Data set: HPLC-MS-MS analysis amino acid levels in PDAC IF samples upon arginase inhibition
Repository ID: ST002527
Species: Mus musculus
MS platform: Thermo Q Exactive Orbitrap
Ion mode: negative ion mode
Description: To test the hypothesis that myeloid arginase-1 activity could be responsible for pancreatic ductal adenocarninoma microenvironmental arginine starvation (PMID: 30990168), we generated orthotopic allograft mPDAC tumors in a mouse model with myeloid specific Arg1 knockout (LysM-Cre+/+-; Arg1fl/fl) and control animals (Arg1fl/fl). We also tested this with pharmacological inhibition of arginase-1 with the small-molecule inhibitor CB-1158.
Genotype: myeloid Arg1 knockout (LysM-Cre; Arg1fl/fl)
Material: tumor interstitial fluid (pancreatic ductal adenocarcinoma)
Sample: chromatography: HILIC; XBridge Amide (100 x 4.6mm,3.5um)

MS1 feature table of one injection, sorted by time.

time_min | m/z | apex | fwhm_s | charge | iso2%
9.41 | 474.9407 | 1.4e5 | 9 | - | -
9.41 | 458.9666 | 1.4e5 | 17 | - | -
9.41 | 298.9498 | 1.3e5 | 11 | - | -
9.41 | 156.9659 | 1.2e5 | 17 | - | -
9.41 | 215.0327 | 1.1e5 | 10 | - | -
9.41 | 396.9089 | 1.1e5 | 11 | - | -
9.41 | 140.8995 | 1.1e5 | 11 | - | -
9.41 | 236.0652 | 9.2e4 | 13 | - | -
9.41 | 253.0092 | 6.3e4 | 10 | - | -
9.41 | 340.9667 | 6.2e4 | 10 | - | -
9.43 | 140.9962 | 5.1e5 | 9 | - | -
9.43 | 320.9776 | 2.3e5 | 18 | - | -
9.43 | 321.0804 | 2.0e5 | 11 | - | -
9.43 | 112.9857 | 1.3e5 | 32 | - | -
9.43 | 406.9573 | 1.0e5 | 7 | - | -
9.43 | 362.0510 | 1.0e5 | 14 | - | -
9.43 | 105.0457 | 5.7e4 | 11 | - | -
9.45 | 141.0755 | 4.7e5 | 13 | - | -
9.45 | 156.0278 | 3.5e5 | 31 | - | -
9.45 | 82.0033 | 2.3e5 | 6 | - | -
9.48 | 296.9525 | 3.1e5 | 17 | - | -
9.48 | 141.7980 | 1.7e5 | 34 | - | -
9.48 | 433.0110 | 1.7e5 | 25 | - | -
9.48 | 156.9385 | 1.3e5 | 14 | - | -
9.48 | 80.2512 | 7.0e4 | 17 | - | -
9.48 | 99.0086 | 5.8e4 | 18 | - | -
9.50 | 487.0015 | 7.9e5 | 24 | - | -
9.50 | 170.0436 | 5.0e5 | 52 | - | -
9.50 | 460.9591 | 1.8e5 | 21 | - | -
9.50 | 380.9352 | 1.8e5 | 34 | - | -
9.50 | 141.8030 | 1.4e5 | 23 | - | -
9.50 | 196.0591 | 1.3e5 | 27 | - | -
9.50 | 380.9535 | 1.0e5 | 24 | - | -
9.50 | 245.0766 | 7.2e4 | 15 | - | -
9.50 | 426.9615 | 6.8e4 | 17 | - | -
9.52 | 185.0430 | 2.9e5 | 37 | - | -
9.52 | 144.0245 | 1.9e5 | 63 | - | -
9.52 | 276.9498 | 1.2e5 | 21 | - | -
9.55 | 140.2404 | 7.0e5 | 15 | - | -
9.55 | 141.8006 | 6.6e5 | 13 | - | -
9.55 | 304.8760 | 1.0e5 | 7 | - | -
9.55 | 210.0387 | 6.6e4 | 14 | - | -
9.57 | 470.9878 | 5.5e5 | 24 | - | -
9.57 | 140.9571 | 5.4e5 | 28 | - | -
9.57 | 223.0109 | 4.9e5 | 34 | - | -
9.59 | 335.0339 | 4.6e5 | 45 | 1 | -
9.59 | 212.0904 | 2.3e5 | 32 | - | -
9.59 | 142.0145 | 1.6e5 | 28 | - | -
9.62 | 141.3657 | 7.5e5 | 6 | - | -
9.62 | 140.6673 | 6.5e5 | 10 | - | -
9.62 | 124.0016 | 6.2e5 | 60 | - | -
9.62 | 417.0372 | 3.1e5 | 25 | - | -
9.62 | 298.9317 | 1.7e5 | 34 | - | -
9.62 | 96.7584 | 1.2e5 | 39 | - | -
9.62 | 462.9563 | 1.2e5 | 16 | - | -
9.62 | 219.1076 | 9.1e4 | 31 | - | -
9.62 | 334.0498 | 7.6e4 | 18 | - | -
9.64 | 260.9756 | 5.1e5 | 58 | - | -
9.64 | 378.9560 | 2.8e5 | 28 | - | -
9.64 | 442.9929 | 2.1e5 | 62 | - | -
9.64 | 76.2576 | 2.0e5 | 44 | - | -
9.66 | 253.0305 | 7.4e5 | 45 | - | -
9.66 | 280.9786 | 6.1e5 | 55 | - | -
9.66 | 141.0050 | 5.5e5 | 34 | - | -
9.66 | 387.0526 | 3.3e5 | 38 | - | -
9.66 | 223.0346 | 2.6e5 | 41 | - | -
9.66 | 140.6688 | 2.3e5 | 38 | - | -
9.66 | 140.2383 | 2.2e5 | 34 | - | -
9.66 | 305.0467 | 2.0e5 | 11 | - | -
9.66 | 222.9318 | 1.9e5 | 20 | - | -
9.66 | 469.0639 | 1.2e5 | 13 | - | -
9.66 | 267.0464 | 9.2e4 | 14 | - | -
9.69 | 362.9818 | 4.7e5 | 48 | 1 | 42
9.69 | 141.0309 | 3.6e5 | 27 | - | -
9.69 | 82.0033 | 3.3e5 | 7 | - | -
9.69 | 444.9850 | 3.2e5 | 46 | - | -
9.69 | 292.0107 | 2.6e5 | 37 | - | -
9.69 | 304.8813 | 1.6e5 | 15 | - | -
9.69 | 223.0377 | 1.2e5 | 28 | - | -
9.69 | 462.9383 | 1.2e5 | 27 | - | -
9.69 | 141.7938 | 1.1e5 | 18 | - | -
9.69 | 222.9818 | 1.1e5 | 46 | - | -
9.69 | 386.8233 | 1.0e5 | 19 | - | -
9.69 | 89.0023 | 9.4e4 | 20 | - | -
9.69 | 307.5181 | 6.7e4 | 17 | - | -
9.71 | 446.9814 | 1.5e5 | 32 | - | -
9.71 | 155.0324 | 1.4e5 | 62 | - | -
9.71 | 390.2944 | 6.8e4 | 59 | - | -
9.73 | 140.8429 | 4.5e5 | 6 | - | -
9.73 | 198.9753 | 3.8e5 | 51 | - | -
9.73 | 364.9612 | 3.4e5 | 51 | - | -
9.73 | 282.9755 | 2.4e5 | 49 | - | -
9.73 | 223.0053 | 2.2e5 | 15 | - | -
9.73 | 198.0749 | 1.9e5 | 62 | - | -
9.73 | 456.0171 | 1.7e5 | 17 | - | -
9.73 | 305.1671 | 1.4e5 | 30 | - | -
9.73 | 223.3698 | 1.1e5 | 24 | - | -
9.73 | 472.0372 | 1.1e5 | 24 | - | -
9.73 | 92.9280 | 8.0e4 | 13 | - | -
9.73 | 223.1380 | 7.6e4 | 8 | - | -
9.76 | 141.1926 | 7.8e5 | 18 | - | -
9.76 | 141.0763 | 6.7e5 | 18 | - | -
9.76 | 140.8402 | 5.5e5 | 14 | - | -
9.76 | 305.0375 | 4.5e5 | 20 | - | -
9.76 | 140.9948 | 3.5e5 | 18 | - | -
9.76 | 446.9642 | 2.7e5 | 45 | - | -
9.76 | 223.1102 | 1.9e5 | 32 | - | -
9.76 | 200.9727 | 1.5e5 | 42 | - | -
9.76 | 155.0331 | 1.4e5 | 20 | - | -
9.76 | 387.2333 | 7.6e4 | 25 | - | -
9.78 | 127.9964 | 3.5e5 | 58 | - | -
9.78 | 141.0408 | 2.2e5 | 24 | - | -
9.78 | 200.9544 | 1.0e5 | 41 | - | -
9.78 | 195.0513 | 8.6e4 | 11 | - | -
9.80 | 82.0033 | 2.3e5 | 8 | - | -
9.80 | 386.8197 | 7.8e4 | 28 | - | -
9.80 | 102.9566 | 4.4e4 | 22 | - | -
9.83 | 141.0293 | 6.3e5 | 7 | - | -
9.83 | 141.3679 | 1.7e5 | 21 | - | -
9.83 | 240.9979 | 6.6e4 | 10 | - | -
9.85 | 304.9625 | 1.0e5 | 37 | - | -
9.85 | 97.0264 | 8.0e4 | 44 | - | -
9.85 | 210.0384 | 7.0e4 | 34 | - | -
9.87 | 141.0429 | 2.0e5 | 27 | - | -
9.87 | 305.0814 | 7.9e4 | 11 | - | -
9.87 | 222.9019 | 5.7e4 | 13 | - | -
9.87 | 462.9558 | 4.0e4 | 31 | - | -
9.90 | 141.0350 | 7.8e5 | 14 | - | -
9.92 | 223.0565 | 9.3e4 | 30 | - | -
9.92 | 243.9967 | 8.9e4 | 28 | - | -
9.94 | 141.0755 | 5.1e5 | 17 | - | -
9.94 | 78.9592 | 2.5e5 | 18 | - | -
9.94 | 490.0062 | 1.9e5 | 32 | - | -
9.94 | 386.0213 | 1.6e5 | 38 | - | -
9.94 | 222.9296 | 1.4e5 | 27 | - | -
9.94 | 129.0390 | 6.5e4 | 10 | - | -
9.97 | 82.0034 | 2.6e5 | 10 | - | -
9.97 | 141.0569 | 1.5e5 | 14 | - | -
9.97 | 423.9772 | 1.5e5 | 39 | - | -
9.97 | 342.9791 | 1.4e5 | 45 | - | -
9.97 | 140.2432 | 1.3e5 | 14 | - | -
9.97 | 304.8783 | 1.3e5 | 28 | - | -
9.97 | 141.7942 | 1.1e5 | 13 | - | -
9.99 | 105.0457 | 7.5e4 | 27 | - | -
9.99 | 223.3696 | 6.8e4 | 8 | - | -
10.01 | 140.9580 | 4.9e5 | 17 | - | -
10.01 | 141.9747 | 7.9e4 | 8 | - | -
10.04 | 282.9576 | 5.0e5 | 49 | - | -
10.04 | 408.0033 | 4.8e5 | 34 | - | -
10.04 | 305.0375 | 3.4e5 | 20 | - | -
10.04 | 140.9812 | 1.8e5 | 15 | - | -
10.04 | 141.7974 | 1.2e5 | 11 | - | -
10.06 | 304.0180 | 7.7e5 | 37 | - | -
10.06 | 326.0000 | 5.0e5 | 39 | - | -
10.06 | 427.0192 | 4.1e5 | 34 | - | -
10.06 | 140.2403 | 3.7e5 | 14 | - | -
10.06 | 341.9742 | 1.2e5 | 45 | - | -
10.06 | 305.0847 | 7.0e4 | 20 | - | -
10.09 | 389.2913 | 3.2e5 | 40 | - | -
10.09 | 82.0033 | 2.1e5 | 7 | - | -
10.09 | 492.9903 | 1.4e5 | 32 | - | -
10.09 | 252.0465 | 9.1e4 | 34 | - | -
10.09 | 222.9842 | 8.5e4 | 27 | - | -
10.11 | 141.0374 | 5.4e5 | 8 | - | -
10.11 | 118.0300 | 8.7e4 | 20 | - | -
10.13 | 140.8430 | 2.7e5 | 18 | - | -
10.13 | 142.0145 | 1.4e5 | 22 | - | -
10.13 | 142.0156 | 9.8e4 | 14 | - | -
10.13 | 194.9463 | 4.6e4 | 11 | - | -
10.16 | 417.3225 | 5.1e5 | 135 | - | -
10.16 | 141.0760 | 4.4e5 | 16 | - | -
10.16 | 323.9984 | 6.1e4 | 15 | - | -
10.16 | 409.0072 | 4.6e4 | 20 | - | -
10.18 | 141.8013 | 3.6e5 | 15 | - | -
10.18 | 99.0070 | 2.4e5 | 11 | - | -
10.18 | 69.0094 | 1.6e5 | 103 | - | -
10.18 | 141.0782 | 1.5e5 | 27 | - | -
10.18 | 141.0530 | 1.4e5 | 6 | - | -
10.18 | 223.1119 | 1.1e5 | 15 | - | -
10.18 | 305.1705 | 8.7e4 | 27 | - | -
10.18 | 151.0613 | 8.3e4 | 8 | - | -
10.18 | 346.0195 | 7.8e4 | 31 | - | -
10.20 | 82.0034 | 1.8e5 | 17 | - | -
10.20 | 223.0590 | 6.5e4 | 16 | - | -
10.20 | 428.0224 | 4.6e4 | 20 | - | -
10.20 | 351.0082 | 4.3e4 | 10 | - | -
10.23 | 140.6687 | 5.3e5 | 10 | - | -
10.23 | 141.1338 | 2.1e5 | 14 | - | -
10.23 | 141.3687 | 1.8e5 | 11 | - | -
10.23 | 299.0063 | 1.7e5 | 30 | - | -
10.23 | 129.0059 | 8.2e4 | 21 | - | -
10.25 | 345.0159 | 7.9e5 | 54 | - | -
10.25 | 418.3260 | 1.4e5 | 129 | - | -
10.25 | 327.0035 | 4.3e4 | 13 | - | -
10.27 | 410.9878 | 2.0e5 | 39 | - | -
10.27 | 141.8031 | 1.0e5 | 17 | - | -
10.27 | 222.9281 | 8.2e4 | 13 | - | -
10.30 | 78.9592 | 3.4e5 | 24 | - | -
10.30 | 463.0126 | 9.1e4 | 44 | - | -
10.30 | 122.0229 | 8.6e4 | 35 | - | -
